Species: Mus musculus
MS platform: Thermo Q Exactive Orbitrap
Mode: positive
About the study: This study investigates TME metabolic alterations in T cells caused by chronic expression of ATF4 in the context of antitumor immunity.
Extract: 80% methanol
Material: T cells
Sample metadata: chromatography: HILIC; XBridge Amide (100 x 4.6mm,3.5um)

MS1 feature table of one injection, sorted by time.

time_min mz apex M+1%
12.31 105.0000 1.8e5 -
12.31 117.1021 9.9e4 -
12.31 204.0244 9.0e4 -
12.31 130.0498 8.6e4 -
12.34 703.4742 2.6e5 -
12.34 64.0097 2.2e5 -
12.34 518.0146 1.9e5 -
12.34 255.9864 1.9e5 -
12.34 187.0150 1.9e5 -
12.34 591.9492 1.7e5 -
12.34 837.9556 1.6e5 -
12.34 768.9998 1.3e5 -
12.34 246.9325 1.2e5 -
12.34 100.1121 9.1e4 -
12.37 418.9882 5.6e5 -
12.37 868.9548 2.0e5 -
12.37 867.4796 1.7e5 -
12.37 190.0026 1.4e5 -
12.40 65.0129 4.5e5 -
12.40 662.4732 2.6e5 -
12.40 796.9550 2.0e5 -
12.40 132.9871 1.9e5 -
12.40 707.9865 1.8e5 -
12.40 464.0177 1.5e5 -
12.42 786.9528 3.4e5 -
12.42 514.9666 3.3e5 -
12.42 186.9651 3.3e5 -
12.42 64.0101 2.4e5 -
12.42 392.0269 2.3e5 -
12.42 268.9463 2.2e5 -
12.42 586.0797 1.8e5 -
12.42 818.9719 1.4e5 -
12.45 517.9900 5.5e5 34
12.45 763.0203 4.2e5 -
12.45 352.9804 3.4e5 -
12.45 187.0259 3.0e5 -
12.45 64.0212 2.6e5 -
12.45 104.9808 2.5e5 -
12.45 351.0300 2.2e5 -
12.45 490.0618 1.9e5 -
12.45 855.9986 1.6e5 -
12.45 878.9573 1.5e5 -
12.45 546.0212 1.2e5 -
12.45 748.9889 9.9e4 -
12.48 627.0194 5.1e5 -
12.48 82.0263 4.6e5 -
12.48 825.9770 4.0e5 -
12.48 527.9921 3.9e5 -
12.48 504.0778 3.4e5 -
12.48 867.9810 3.3e5 -
12.48 146.0126 3.2e5 -
12.48 169.9801 2.5e5 -
12.48 108.2496 1.7e5 -
12.48 622.9741 1.6e5 -
12.48 550.9486 1.5e5 -
12.48 557.0117 1.3e5 -
12.51 486.4881 4.9e5 -
12.51 422.0742 4.6e5 -
12.51 845.0215 4.5e5 -
12.51 67.2484 3.9e5 -
12.51 228.9834 3.6e5 -
12.51 539.4703 2.7e5 -
12.51 791.0238 2.4e5 -
12.51 382.0149 1.9e5 -
12.51 873.0266 1.2e5 -
12.51 160.0346 1.2e5 -
12.51 64.9775 9.4e4 -
12.53 773.4960 5.2e5 48
12.53 269.0177 5.0e5 -
12.53 500.9916 4.9e5 -
12.53 433.0349 4.4e5 -
12.53 87.7489 2.4e5 -
12.53 555.9661 2.1e5 -
12.53 474.5068 1.9e5 -
12.53 93.6679 1.5e5 -
12.53 284.0091 1.3e5 -
12.53 93.6663 1.2e5 -
12.53 546.9555 1.1e5 -
12.53 78.1070 9.9e4 -
12.53 126.0549 8.1e4 -
12.56 761.5151 5.4e5 -
12.56 444.9847 4.8e5 -
12.56 568.9764 4.7e5 -
12.56 843.5178 4.7e5 -
12.56 582.9938 4.5e5 -
12.56 144.9847 4.1e5 -
12.56 855.4976 3.3e5 -
12.56 84.5564 2.6e5 -
12.56 826.4780 2.2e5 -
12.56 591.9501 2.2e5 -
12.56 535.4767 1.9e5 -
12.56 597.0590 1.8e5 -
12.56 216.0218 1.7e5 -
12.56 613.9865 1.5e5 -
12.56 186.9748 1.5e5 -
12.56 84.5549 1.4e5 -
12.56 259.0721 1.3e5 -
12.56 68.9957 1.0e5 -
12.56 91.9229 8.2e4 -
12.59 66.3325 4.8e5 -
12.59 802.5173 4.8e5 -
12.59 556.5094 4.5e5 -
12.59 90.9766 3.5e5 -
12.59 744.4758 3.3e5 -
12.59 709.0220 2.9e5 -
12.59 271.9808 2.7e5 -
12.59 785.4760 2.2e5 -
12.59 556.9939 1.8e5 -
12.59 130.9577 1.0e5 -
12.61 75.4449 5.0e5 -
12.61 895.9994 4.9e5 -
12.61 657.9779 3.9e5 -
12.61 105.0386 3.7e5 -
12.61 543.9834 3.2e5 -
12.61 408.0587 2.8e5 -
12.61 75.4437 2.8e5 -
12.61 664.9965 2.5e5 -
12.61 584.9842 2.5e5 -
12.61 808.9360 2.0e5 -
12.61 746.9988 2.0e5 -
12.61 829.0016 1.9e5 -
12.61 64.0127 1.5e5 -
12.64 514.9665 4.0e5 -
12.64 187.0234 3.9e5 -
12.64 568.9923 3.4e5 -
12.64 625.9854 2.3e5 -
12.64 617.4780 1.5e5 -
12.64 509.9457 8.7e4 -
12.67 105.0461 3.4e5 -
12.67 247.0163 2.7e5 -
12.67 268.9703 2.0e5 -
12.70 896.5005 2.3e5 -
12.70 64.0219 2.2e5 -
12.70 645.9973 2.2e5 -
12.70 727.9997 1.4e5 -
12.70 186.9273 1.2e5 -
12.70 105.0022 9.5e4 -
12.72 105.1022 1.6e5 -
12.72 644.9309 1.3e5 -
12.72 123.0844 1.1e5 -
12.72 230.0015 9.6e4 -
12.72 228.9918 9.3e4 -
12.75 622.9493 5.5e5 -
12.75 105.0045 3.0e5 -
12.75 166.0167 2.8e5 -
12.75 104.9981 2.5e5 -
12.75 294.9636 2.4e5 -
12.75 121.9743 1.7e5 -
12.75 195.1602 1.5e5 -
12.75 120.9872 1.1e5 -
12.78 242.9616 5.3e5 -
12.78 376.9414 5.3e5 -
12.78 436.9624 4.7e5 -
12.78 540.9478 4.3e5 -
12.78 600.9685 3.9e5 -
12.78 132.0962 2.7e5 -
12.78 332.9516 2.6e5 -
12.78 188.9746 2.6e5 -
12.78 458.9445 2.3e5 -
12.78 520.9454 2.1e5 -
12.78 677.9313 2.0e5 -
12.78 268.9150 2.0e5 -
12.78 328.9354 1.7e5 -
12.78 438.9419 1.3e5 -
12.78 682.9700 1.3e5 -
12.78 246.9329 1.3e5 -
12.78 354.9592 1.2e5 -
12.78 286.9512 1.1e5 -
12.78 258.9800 1.0e5 -
12.78 180.9871 1.0e5 -
12.78 256.9987 1.0e5 -
12.78 270.9121 9.0e4 -
12.81 104.0083 2.8e5 -
12.81 574.9515 1.5e5 -
12.81 202.9431 1.3e5 -
12.81 329.0064 1.2e5 -
12.81 226.9303 1.2e5 -
12.81 344.9839 1.0e5 -
12.81 131.1293 7.0e4 -
12.83 296.9176 2.7e5 -
12.83 117.1022 1.4e5 -
12.83 679.9107 1.3e5 -
12.83 262.9816 1.3e5 -
12.83 378.9205 1.2e5 -
12.83 161.9926 1.1e5 -
12.83 128.9586 8.6e4 -
12.86 234.9174 1.9e5 -
12.86 247.0038 1.4e5 -
12.86 206.0271 1.3e5 -
12.86 291.1295 1.1e5 -
12.86 146.9253 6.7e4 -
12.86 313.1114 6.6e4 -
12.86 318.8997 5.8e4 -
12.86 213.2071 4.6e4 -
12.86 450.0181 4.2e4 -
12.89 395.4101 1.7e5 26
12.89 147.1621 1.1e5 -
12.89 259.1761 8.6e4 -
12.89 546.9984 7.3e4 -
12.89 763.8924 6.2e4 -
